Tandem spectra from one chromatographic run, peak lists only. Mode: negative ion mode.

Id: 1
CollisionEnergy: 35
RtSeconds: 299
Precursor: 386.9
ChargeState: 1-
productMz: [271.0,272.9,274.0,339.9,340.9,341.9,368.9]
y: [42,999,223,32,71,21,23]

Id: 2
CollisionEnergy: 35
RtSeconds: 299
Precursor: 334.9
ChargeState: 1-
productMz: [142.9,220.9,275.0,275.9,276.8,277.8,290.9,306.9]
y: [21,39,48,269,999,191,50,20]

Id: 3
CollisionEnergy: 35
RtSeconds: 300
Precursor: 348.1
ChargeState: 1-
productMz: [207.0,208.0,278.9,290.9,304.0,305.1]
y: [860,34,51,210,999,62]

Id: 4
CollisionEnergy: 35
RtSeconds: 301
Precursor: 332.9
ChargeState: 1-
productMz: [142.9,218.8,274.8,275.9,286.8,288.9,305.0]
y: [26,46,999,215,24,35,25]

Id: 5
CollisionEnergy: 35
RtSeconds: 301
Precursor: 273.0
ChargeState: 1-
productMz: [115.0,158.9,159.9,228.7,229.8]
y: [49,999,139,274,71]

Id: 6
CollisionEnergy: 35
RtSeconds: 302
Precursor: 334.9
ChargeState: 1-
productMz: [143.0,220.9,274.9,275.9,276.8,277.9,290.9,306.7]
y: [23,40,36,289,999,193,47,22]

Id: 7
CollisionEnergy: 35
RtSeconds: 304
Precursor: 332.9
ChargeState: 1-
productMz: [143.0,218.9,265.1,274.9,275.9,285.9,287.0,288.0,288.9,304.9]
y: [25,36,33,999,239,20,35,26,36,28]

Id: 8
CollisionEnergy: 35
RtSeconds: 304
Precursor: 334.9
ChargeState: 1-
productMz: [143.0,215.2,220.9,274.9,275.9,276.9,278.0,287.9,288.9,289.9,290.8,307.0]
y: [38,27,45,30,318,999,218,40,24,46,45,21]

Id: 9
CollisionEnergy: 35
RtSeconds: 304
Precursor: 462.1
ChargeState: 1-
productMz: [160.9,207.0,208.0,219.0,226.0,259.1,271.7,275.0,276.1,326.9,332.9,338.2,348.8,370.1,371.0,372.0,373.0,392.8,394.9,402.8,404.2,404.9,414.8,415.9,417.0,418.4,442.8,444.0]
y: [96,91,49,93,107,60,40,616,79,126,76,88,249,320,88,898,391,177,193,792,177,999,110,983,426,38,82,50]

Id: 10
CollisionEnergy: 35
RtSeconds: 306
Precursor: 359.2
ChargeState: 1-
productMz: [112.9,145.0,211.9,212.9,240.2,279.1,280.0,289.9,290.9,291.9,295.5,296.2,297.1,312.0,313.2,314.2,331.0,332.0]
y: [27,254,21,52,42,44,29,76,294,48,30,82,32,69,999,256,322,123]

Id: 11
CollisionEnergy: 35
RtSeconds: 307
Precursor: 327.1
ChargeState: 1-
productMz: [158.9,259.0,260.1,267.9,268.9,279.9,280.9,282.0,282.8]
y: [33,999,194,22,29,27,79,22,23]

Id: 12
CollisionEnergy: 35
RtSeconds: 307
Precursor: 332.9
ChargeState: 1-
productMz: [143.0,153.9,218.8,265.1,274.9,275.9,286.1,287.0,287.9,288.8,305.0]
y: [23,23,32,74,999,230,50,63,26,27,27]

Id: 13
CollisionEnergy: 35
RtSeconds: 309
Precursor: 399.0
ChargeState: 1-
productMz: [153.0,154.1,170.9,171.9,227.0,245.0,246.1,306.9,331.0,340.0,341.1,341.9,351.9,353.0,354.2]
y: [77,88,999,37,95,378,21,197,35,151,22,22,53,89,23]

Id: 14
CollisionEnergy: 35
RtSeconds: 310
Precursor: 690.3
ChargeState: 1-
productMz: [503.1,622.9,642.1,643.1,644.0,645.1]
y: [21,21,23,76,999,29]

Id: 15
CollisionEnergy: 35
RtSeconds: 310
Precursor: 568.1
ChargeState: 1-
productMz: [207.0,219.0,304.1,323.0,324.0,325.0,339.1,346.9,347.9,392.8,393.5,395.1,411.9,412.8,413.9,420.2,420.9,421.9,423.0,498.8,501.0,504.8,509.1,519.8,520.9,521.8,522.8,548.3]
y: [225,99,106,277,525,98,67,110,999,297,45,58,103,41,78,60,577,170,85,44,281,46,44,64,680,487,118,49]

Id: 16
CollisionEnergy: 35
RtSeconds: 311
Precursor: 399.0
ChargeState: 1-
productMz: [152.9,153.9,171.0,172.0,227.0,245.0,246.1,307.0,308.0,331.1,340.0,340.9,342.0,352.1,353.1,381.1]
y: [87,67,999,34,87,382,27,184,23,57,180,35,24,43,73,23]

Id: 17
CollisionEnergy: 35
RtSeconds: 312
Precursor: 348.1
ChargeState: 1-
productMz: [154.1,173.0,207.0,208.1,212.9,264.7,278.8,280.9,290.9,301.9,304.0,305.1]
y: [171,171,908,47,50,21,32,25,163,28,999,57]

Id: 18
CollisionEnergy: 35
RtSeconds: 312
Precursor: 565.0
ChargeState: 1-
productMz: [210.9,323.0,324.0,403.0]
y: [24,999,91,31]

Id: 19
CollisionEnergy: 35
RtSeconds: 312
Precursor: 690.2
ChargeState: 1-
productMz: [516.0,535.0,536.5,543.0,586.9,602.5,604.6,605.8,606.4,607.0,608.9,610.3,620.6,621.7,622.7,642.0,642.8,643.5,644.2]
y: [45,42,30,42,36,21,144,56,97,44,41,24,28,34,27,48,320,82,999]

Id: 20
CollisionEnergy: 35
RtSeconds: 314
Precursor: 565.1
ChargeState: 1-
productMz: [323.0,323.9,403.0]
y: [999,97,22]

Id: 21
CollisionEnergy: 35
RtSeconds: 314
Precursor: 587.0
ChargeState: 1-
productMz: [211.0,241.0,312.9,322.9,324.0,343.0,344.9,360.9,407.0,416.7,424.9,426.0,432.8,453.9,466.8,467.8,475.0,500.6,501.7,502.6,503.7,539.0,539.8,540.8,543.9,544.9,568.9,569.8]
y: [25,52,66,999,91,119,31,38,70,30,566,40,39,61,361,41,37,128,99,135,31,71,119,49,196,33,279,40]

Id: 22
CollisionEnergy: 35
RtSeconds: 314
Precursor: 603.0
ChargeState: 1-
productMz: [211.0,241.0,323.0,324.0,328.9,358.9,377.0,422.9,433.3,434.4,440.3,441.0,442.0,450.4,469.9,482.8,483.7,490.8,516.8,517.7,518.6,519.7,555.7,556.8,559.9,561.0,584.9,586.0]
y: [31,42,999,83,45,33,54,23,27,39,26,265,27,26,55,299,41,47,70,142,214,33,67,38,450,97,235,36]

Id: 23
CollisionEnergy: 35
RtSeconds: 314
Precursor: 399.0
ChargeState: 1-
productMz: [153.0,154.0,171.0,171.9,227.0,228.9,230.1,231.1,245.0,246.1,301.1,306.9,313.6,314.8,315.8,324.9,330.9,340.0,351.8,353.0,353.9,380.7]
y: [48,115,999,41,68,49,44,37,380,31,40,107,87,164,32,34,104,158,89,63,22,22]

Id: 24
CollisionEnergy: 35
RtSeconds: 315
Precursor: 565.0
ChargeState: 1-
productMz: [211.1,322.9,324.0,403.0]
y: [24,999,89,21]

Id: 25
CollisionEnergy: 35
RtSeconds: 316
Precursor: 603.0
productMz: [210.9,240.9,323.0,324.1,329.0,358.9,376.9,418.9,432.7,433.8,434.6,440.1,440.9,441.8,448.6,450.4,470.0,482.9,483.9,490.8,516.4,517.4,518.4,555.6,559.9,560.9,584.8,585.9]
y: [36,37,999,92,33,40,44,21,60,51,60,24,248,23,22,49,75,288,37,35,151,139,370,72,510,70,259,35]

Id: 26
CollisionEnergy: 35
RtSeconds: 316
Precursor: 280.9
productMz: [112.9,128.9,196.7,197.8,213.1]
y: [999,234,828,22,20]

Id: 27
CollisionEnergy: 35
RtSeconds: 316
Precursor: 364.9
productMz: [196.8,280.8]
y: [46,999]

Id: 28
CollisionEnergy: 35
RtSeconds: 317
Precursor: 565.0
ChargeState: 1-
productMz: [211.0,322.9,324.0,402.9,480.6,517.7]
y: [25,999,96,24,21,27]

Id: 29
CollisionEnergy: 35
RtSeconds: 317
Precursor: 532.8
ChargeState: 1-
productMz: [280.8,364.6,380.6,448.4]
y: [51,470,70,999]

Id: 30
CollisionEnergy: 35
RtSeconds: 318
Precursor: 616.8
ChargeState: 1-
productMz: [364.7,448.4,464.3,530.5,532.3]
y: [66,337,47,76,999]

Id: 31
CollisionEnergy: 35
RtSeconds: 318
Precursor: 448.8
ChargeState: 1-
productMz: [280.8,296.6,364.5,365.8]
y: [146,26,999,25]

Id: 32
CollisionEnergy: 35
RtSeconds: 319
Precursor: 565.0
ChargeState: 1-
productMz: [211.1,322.9,324.0,480.7,517.7]
y: [23,999,86,36,51]

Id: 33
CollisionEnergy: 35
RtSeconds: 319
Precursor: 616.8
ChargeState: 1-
productMz: [364.7,448.4,464.5,530.4,532.3,533.3]
y: [67,301,43,77,999,21]

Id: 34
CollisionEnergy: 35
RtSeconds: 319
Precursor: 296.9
productMz: [128.9,212.7]
y: [999,441]

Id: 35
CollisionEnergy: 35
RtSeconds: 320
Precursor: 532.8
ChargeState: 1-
productMz: [280.7,364.5,380.5,448.4]
y: [40,500,63,999]

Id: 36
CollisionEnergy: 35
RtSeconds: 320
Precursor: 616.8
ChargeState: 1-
productMz: [364.5,448.5,464.5,530.4,532.3]
y: [83,334,42,36,999]

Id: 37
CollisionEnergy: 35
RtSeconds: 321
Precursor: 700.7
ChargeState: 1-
productMz: [364.6,448.4,532.4,548.4,614.5,615.7,616.3]
y: [51,124,641,79,86,91,999]

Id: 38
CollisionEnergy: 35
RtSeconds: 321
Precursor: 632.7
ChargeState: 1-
productMz: [380.4,463.9,464.6,546.5,548.3]
y: [75,51,259,74,999]

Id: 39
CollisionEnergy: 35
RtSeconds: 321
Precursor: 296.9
productMz: [128.8,212.7]
y: [999,390]

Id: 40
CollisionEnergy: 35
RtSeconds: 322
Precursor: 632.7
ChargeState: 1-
productMz: [380.6,464.4,546.4,548.3]
y: [74,290,21,999]

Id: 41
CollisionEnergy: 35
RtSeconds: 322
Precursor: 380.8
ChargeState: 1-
productMz: [129.0,212.9,296.6]
y: [20,37,999]

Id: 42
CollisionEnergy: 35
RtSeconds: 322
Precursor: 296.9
productMz: [128.8,212.7]
y: [999,394]

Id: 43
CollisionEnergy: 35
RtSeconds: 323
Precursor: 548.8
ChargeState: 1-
productMz: [296.7,380.6,464.4]
y: [49,480,999]

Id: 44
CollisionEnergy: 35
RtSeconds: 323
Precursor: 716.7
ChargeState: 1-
productMz: [380.6,464.3,548.3,550.4,580.5,609.9,630.4,632.2,670.4]
y: [79,128,612,47,24,20,23,999,22]

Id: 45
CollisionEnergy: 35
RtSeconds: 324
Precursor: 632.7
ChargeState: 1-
productMz: [380.4,464.3,548.3]
y: [80,275,999]

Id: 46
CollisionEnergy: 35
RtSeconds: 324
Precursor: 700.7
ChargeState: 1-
productMz: [364.6,448.4,532.3,534.6,548.4,564.5,594.1,614.5,615.7,616.3,654.3]
y: [50,88,504,72,55,27,31,40,122,999,40]

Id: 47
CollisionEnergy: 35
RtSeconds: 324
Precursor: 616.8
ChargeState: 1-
productMz: [364.6,447.8,448.4,464.4,532.4,533.4,556.6,570.4]
y: [65,35,294,43,999,25,30,31]

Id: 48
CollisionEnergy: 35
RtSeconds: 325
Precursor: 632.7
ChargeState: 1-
productMz: [380.5,464.4,547.7,548.4,549.4]
y: [89,334,100,999,26]

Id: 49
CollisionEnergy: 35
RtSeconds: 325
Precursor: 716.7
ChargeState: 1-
productMz: [380.5,464.4,547.8,548.4,550.4,609.9,632.3,670.3]
y: [56,119,55,542,55,31,999,26]

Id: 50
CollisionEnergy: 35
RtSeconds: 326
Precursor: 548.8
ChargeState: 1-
productMz: [296.7,380.4,464.3]
y: [47,484,999]

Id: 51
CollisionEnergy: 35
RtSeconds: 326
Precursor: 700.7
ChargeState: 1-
productMz: [364.6,448.3,532.4,534.5,548.4,564.5,594.2,614.5,616.3,654.0]
y: [37,83,410,85,25,49,43,28,999,26]
